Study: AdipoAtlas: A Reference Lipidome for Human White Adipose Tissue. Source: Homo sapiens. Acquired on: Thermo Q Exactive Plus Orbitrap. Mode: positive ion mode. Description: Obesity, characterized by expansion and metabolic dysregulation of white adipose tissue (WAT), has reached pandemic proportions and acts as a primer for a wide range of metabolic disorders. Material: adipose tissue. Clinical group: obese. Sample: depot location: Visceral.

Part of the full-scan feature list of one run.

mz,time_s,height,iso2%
100.076,697,5.8e6,-
159.011,698,1.1e6,-
102.092,698,2.8e6,-
549.409,698,8.8e5,9
100.076,699,5.6e6,-
141.000,699,3.7e6,-
214.084,699,1.0e6,-
223.096,699,7.7e5,-
103.956,700,1.4e6,-
159.011,700,1.1e6,-
159.030,701,7.0e5,-
158.154,701,6.7e5,-
141.000,701,3.6e6,-
220.934,701,1.2e6,-
288.922,702,1.9e6,-
125.986,702,1.1e6,-
217.089,702,9.1e5,-
758.525,702,5.7e5,-
102.092,703,2.4e6,-
118.065,704,2.1e6,-
214.084,704,1.1e6,-
502.344,705,6.0e5,-
114.092,705,1.3e6,-
298.310,705,7.9e5,-
159.011,706,1.1e6,-
158.154,706,6.3e5,-
220.934,707,9.7e5,-
214.085,707,8.2e5,-
160.023,707,5.3e5,-
283.206,709,5.6e6,-
102.092,709,4.2e6,-
114.092,709,1.3e6,-
223.133,709,1.1e6,-
410.318,709,7.8e5,-
149.023,709,1.7e6,-
736.512,709,6.0e5,-
214.084,710,1.2e6,-
101.079,711,6.6e5,-
877.794,711,5.1e6,19
466.366,711,4.3e6,-
312.326,711,3.6e6,-
452.398,711,1.5e6,-
605.452,711,1.1e6,-
410.399,711,8.3e5,-
518.379,711,6.7e5,-
714.499,711,5.7e5,-
149.023,712,1.7e6,-
105.954,712,7.1e5,-
159.030,712,6.6e5,-
159.011,713,1.2e6,-
100.076,714,6.2e6,-
141.000,715,3.9e6,-
159.011,715,1.2e6,-
214.084,716,9.7e5,-
214.085,718,9.3e5,-
220.934,719,1.0e6,-
164.013,720,9.0e5,-
102.092,720,3.4e6,-
427.357,721,5.7e5,-
934.640,722,4.5e6,20
939.595,722,3.4e6,24
955.569,722,3.1e6,22
114.092,723,1.2e6,-
226.951,723,2.4e6,-
216.923,723,8.3e5,-
121.966,725,7.9e5,-
214.085,726,9.0e5,-
223.096,728,8.7e5,-
367.318,728,7.8e5,-
338.351,729,6.0e5,-
214.094,729,9.6e5,-
171.149,730,6.9e5,-
159.030,732,7.4e5,-
339.334,732,7.3e5,-
101.079,732,7.2e5,-
146.980,733,4.1e6,-
419.315,733,2.0e6,-
472.436,733,5.5e5,-
338.331,733,4.7e6,-
338.355,733,3.0e6,-
338.358,734,1.1e6,-
355.368,734,1.4e6,-
322.318,734,1.2e6,-
338.361,734,8.2e5,-
420.319,734,6.9e5,-
114.092,735,1.5e6,-
318.228,735,1.1e6,-
338.321,735,6.7e5,-
338.141,735,5.4e5,-
339.340,736,2.2e6,-
303.304,736,6.1e5,-
321.315,736,4.3e6,-
383.399,736,2.9e6,-
376.297,736,2.5e6,-
105.954,736,8.9e5,-
339.172,736,6.4e5,-
338.138,736,6.1e5,-
337.512,737,7.3e5,-
338.544,737,6.3e5,-
422.294,737,5.6e5,-
